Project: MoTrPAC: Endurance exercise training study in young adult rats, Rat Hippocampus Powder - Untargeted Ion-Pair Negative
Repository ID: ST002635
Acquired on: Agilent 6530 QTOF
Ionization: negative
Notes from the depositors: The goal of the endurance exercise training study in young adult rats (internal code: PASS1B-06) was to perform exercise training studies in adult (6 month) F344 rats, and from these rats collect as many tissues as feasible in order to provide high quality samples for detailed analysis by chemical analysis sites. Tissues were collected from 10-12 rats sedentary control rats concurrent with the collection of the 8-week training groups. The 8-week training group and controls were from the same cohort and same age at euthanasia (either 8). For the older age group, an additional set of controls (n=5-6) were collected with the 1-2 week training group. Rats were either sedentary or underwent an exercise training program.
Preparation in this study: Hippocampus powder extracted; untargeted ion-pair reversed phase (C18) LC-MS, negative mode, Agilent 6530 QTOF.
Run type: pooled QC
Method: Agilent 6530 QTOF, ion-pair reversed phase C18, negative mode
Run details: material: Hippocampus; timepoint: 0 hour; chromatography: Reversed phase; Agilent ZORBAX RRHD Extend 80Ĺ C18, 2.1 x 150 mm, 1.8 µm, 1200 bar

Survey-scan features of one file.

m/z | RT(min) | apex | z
780.054 | 7.70 | 1.2e3 | -
327.012 | 7.70 | 1.2e3 | -
456.992 | 7.70 | 1.2e3 | -
660.109 | 7.72 | 4.9e3 | 1
445.011 | 7.72 | 3.8e3 | -
214.181 | 7.72 | 3.2e3 | -
682.137 | 7.72 | 2.4e3 | -
607.024 | 7.72 | 2.3e3 | -
303.033 | 7.72 | 2.2e3 | -
602.998 | 7.72 | 2.0e3 | -
986.130 | 7.72 | 1.8e3 | -
920.140 | 7.72 | 1.6e3 | -
609.017 | 7.72 | 1.5e3 | -
119.947 | 7.72 | 1.5e3 | -
566.092 | 7.72 | 1.4e3 | -
726.991 | 7.72 | 1.3e3 | -
385.051 | 7.72 | 1.3e3 | -
629.006 | 7.72 | 1.2e3 | -
325.015 | 7.73 | 5.6e3 | -
363.007 | 7.73 | 4.7e3 | -
585.044 | 7.73 | 3.5e3 | -
438.994 | 7.73 | 3.4e3 | -
682.090 | 7.73 | 3.3e3 | -
520.997 | 7.73 | 3.0e3 | -
527.013 | 7.73 | 2.6e3 | -
341.024 | 7.73 | 2.6e3 | -
423.026 | 7.73 | 2.5e3 | -
358.946 | 7.73 | 2.0e3 | -
356.994 | 7.73 | 1.7e3 | -
496.191 | 7.73 | 1.6e3 | -
299.006 | 7.73 | 1.6e3 | -
823.042 | 7.73 | 1.6e3 | -
418.092 | 7.73 | 1.4e3 | -
441.971 | 7.73 | 1.3e3 | -
400.971 | 7.73 | 1.2e3 | -
867.054 | 7.73 | 1.2e3 | 1
132.924 | 7.75 | 2.4e3 | -
570.079 | 7.75 | 2.0e3 | -
639.003 | 7.75 | 1.6e3 | -
660.988 | 7.75 | 1.4e3 | -
378.983 | 7.75 | 1.3e3 | -
942.124 | 7.75 | 1.2e3 | -
541.035 | 7.77 | 4.9e3 | -
548.097 | 7.77 | 4.0e3 | 1
711.030 | 7.77 | 2.0e3 | -
344.001 | 7.77 | 1.7e3 | -
830.105 | 7.77 | 1.4e3 | -
447.030 | 7.77 | 1.3e3 | -
733.014 | 7.78 | 2.1e3 | -
168.991 | 7.80 | 2.4e3 | -
360.972 | 7.80 | 2.3e3 | -
620.998 | 7.80 | 2.2e3 | -
276.941 | 7.80 | 1.5e3 | -
96.970 | 7.82 | 3.1e3 | -
338.989 | 7.82 | 3.0e3 | -
642.982 | 7.82 | 1.6e3 | -
552.950 | 7.82 | 1.4e3 | -
268.916 | 7.83 | 3.1e3 | -
82.955 | 7.83 | 2.2e3 | -
702.134 | 7.83 | 1.3e3 | -
797.020 | 7.85 | 2.1e3 | -
536.989 | 7.85 | 2.1e3 | -
690.016 | 7.85 | 1.9e3 | -
449.058 | 7.87 | 4.6e3 | 1
775.038 | 7.87 | 3.7e3 | 1
951.057 | 7.87 | 3.7e3 | -
685.010 | 7.87 | 3.6e3 | -
511.037 | 7.87 | 3.6e3 | -
599.987 | 7.87 | 2.8e3 | -
553.045 | 7.87 | 2.8e3 | -
706.991 | 7.87 | 2.8e3 | -
1009.045 | 7.87 | 2.8e3 | -
1121.053 | 7.87 | 2.2e3 | -
325.033 | 7.87 | 2.1e3 | -
967.020 | 7.87 | 1.9e3 | 1
612.987 | 7.87 | 1.6e3 | -
887.051 | 7.87 | 1.5e3 | -
876.991 | 7.87 | 1.4e3 | -
945.038 | 7.87 | 1.3e3 | -
627.022 | 7.87 | 1.3e3 | -
505.974 | 7.87 | 1.2e3 | -
420.999 | 7.88 | 5.5e3 | 1
929.076 | 7.88 | 5.3e3 | 1
405.031 | 7.88 | 4.2e3 | 1
503.000 | 7.88 | 3.3e3 | -
1163.078 | 7.88 | 3.3e3 | 1
789.004 | 7.88 | 2.1e3 | -
423.970 | 7.88 | 2.0e3 | -
442.985 | 7.88 | 1.9e3 | -
471.038 | 7.88 | 1.8e3 | -
1113.036 | 7.88 | 1.7e3 | -
855.011 | 7.88 | 1.7e3 | -
1100.050 | 7.88 | 1.6e3 | -
1099.072 | 7.88 | 1.6e3 | -
959.000 | 7.88 | 1.5e3 | -
745.030 | 7.88 | 1.4e3 | -
560.198 | 7.88 | 1.2e3 | -
1143.037 | 7.88 | 1.2e3 | -
768.969 | 7.88 | 1.2e3 | -
429.988 | 7.90 | 3.7e3 | -
691.029 | 7.90 | 3.4e3 | -
1031.028 | 7.90 | 2.9e3 | -
1185.059 | 7.90 | 2.8e3 | 1
755.027 | 7.90 | 1.4e3 | -
791.969 | 7.90 | 1.2e3 | -
302.002 | 7.90 | 1.2e3 | -
1037.043 | 7.92 | 1.3e3 | -
769.996 | 7.93 | 1.4e3 | -
1032.029 | 7.95 | 1.9e3 | -
693.008 | 7.97 | 4.1e3 | -
1078.022 | 7.97 | 3.0e3 | -
792.988 | 7.97 | 1.9e3 | -
1010.050 | 7.97 | 1.8e3 | -
1041.029 | 7.97 | 1.6e3 | -
1054.011 | 7.97 | 1.5e3 | -
268.897 | 7.97 | 1.2e3 | -
729.997 | 7.97 | 1.2e3 | -
1034.061 | 7.98 | 4.5e3 | 1
1049.069 | 7.98 | 4.3e3 | 1
1056.039 | 7.98 | 4.2e3 | 1
1071.050 | 7.98 | 3.6e3 | -
1124.009 | 7.98 | 2.1e3 | -
553.988 | 7.98 | 1.9e3 | -
1087.021 | 7.98 | 1.7e3 | -
1094.024 | 7.98 | 1.5e3 | -
59.010 | 7.98 | 1.5e3 | -
923.990 | 7.98 | 1.2e3 | -
532.010 | 8.00 | 5.4e3 | 1
622.037 | 8.00 | 5.4e3 | 1
816.999 | 8.00 | 5.0e3 | 1
717.018 | 8.00 | 4.5e3 | -
607.027 | 8.00 | 4.3e3 | -
431.987 | 8.00 | 3.9e3 | -
1043.060 | 8.00 | 3.4e3 | -
348.061 | 8.00 | 3.2e3 | -
1065.042 | 8.00 | 3.0e3 | -
446.933 | 8.00 | 2.1e3 | -
368.996 | 8.00 | 1.5e3 | -
895.041 | 8.00 | 1.5e3 | -
450.994 | 8.00 | 1.4e3 | -
939.005 | 8.00 | 1.3e3 | -
1097.062 | 8.02 | 4.9e3 | -
517.001 | 8.02 | 4.9e3 | 1
797.073 | 8.02 | 1.8e3 | -
847.978 | 8.02 | 1.7e3 | -
1091.091 | 8.02 | 1.7e3 | -
866.987 | 8.02 | 1.7e3 | -
541.986 | 8.02 | 1.6e3 | -
434.042 | 8.02 | 1.5e3 | -
384.005 | 8.03 | 5.5e3 | -
1112.064 | 8.03 | 4.2e3 | -
754.007 | 8.03 | 4.0e3 | 1
1084.573 | 8.03 | 3.1e3 | -
1134.047 | 8.03 | 3.1e3 | -
713.055 | 8.03 | 2.5e3 | -
902.554 | 8.03 | 2.4e3 | 2
444.983 | 8.03 | 2.1e3 | -
364.029 | 8.03 | 2.1e3 | -
918.055 | 8.03 | 1.8e3 | -
1065.572 | 8.03 | 1.8e3 | -
1085.073 | 8.03 | 1.6e3 | -
825.992 | 8.03 | 1.6e3 | -
592.028 | 8.03 | 1.5e3 | -
782.063 | 8.03 | 1.5e3 | -
728.064 | 8.03 | 1.4e3 | -
853.986 | 8.03 | 1.3e3 | -
1113.549 | 8.03 | 1.2e3 | -
384.032 | 8.08 | 5.7e3 | -
817.056 | 8.08 | 5.0e3 | 1
769.071 | 8.08 | 4.7e3 | -
1112.145 | 8.08 | 3.3e3 | -
466.035 | 8.08 | 3.2e3 | -
1103.121 | 8.08 | 2.6e3 | -
461.977 | 8.08 | 2.6e3 | -
848.038 | 8.08 | 2.4e3 | 1
469.014 | 8.08 | 2.4e3 | -
1148.101 | 8.08 | 2.2e3 | -
1134.126 | 8.08 | 2.1e3 | -
811.039 | 8.08 | 2.0e3 | -
1124.091 | 8.08 | 1.8e3 | -
1196.076 | 8.08 | 1.5e3 | -
1049.147 | 8.08 | 1.3e3 | -
770.065 | 8.08 | 1.2e3 | -
830.055 | 8.08 | 1.2e3 | -
981.019 | 8.10 | 5.4e3 | 1
460.021 | 8.10 | 2.6e3 | -
826.050 | 8.10 | 2.2e3 | -
369.021 | 8.10 | 1.6e3 | -
1051.946 | 8.10 | 1.4e3 | -
776.045 | 8.10 | 1.3e3 | -
982.011 | 8.10 | 1.2e3 | -
525.988 | 8.12 | 1.2e3 | -
699.074 | 8.13 | 1.7e3 | -
217.005 | 8.13 | 1.6e3 | -
721.056 | 8.13 | 1.6e3 | -
217.003 | 8.23 | 1.9e3 | -
505.000 | 8.28 | 1.6e3 | -
463.010 | 8.30 | 2.1e3 | -
658.261 | 8.32 | 1.6e3 | -
513.256 | 8.32 | 1.5e3 | 1
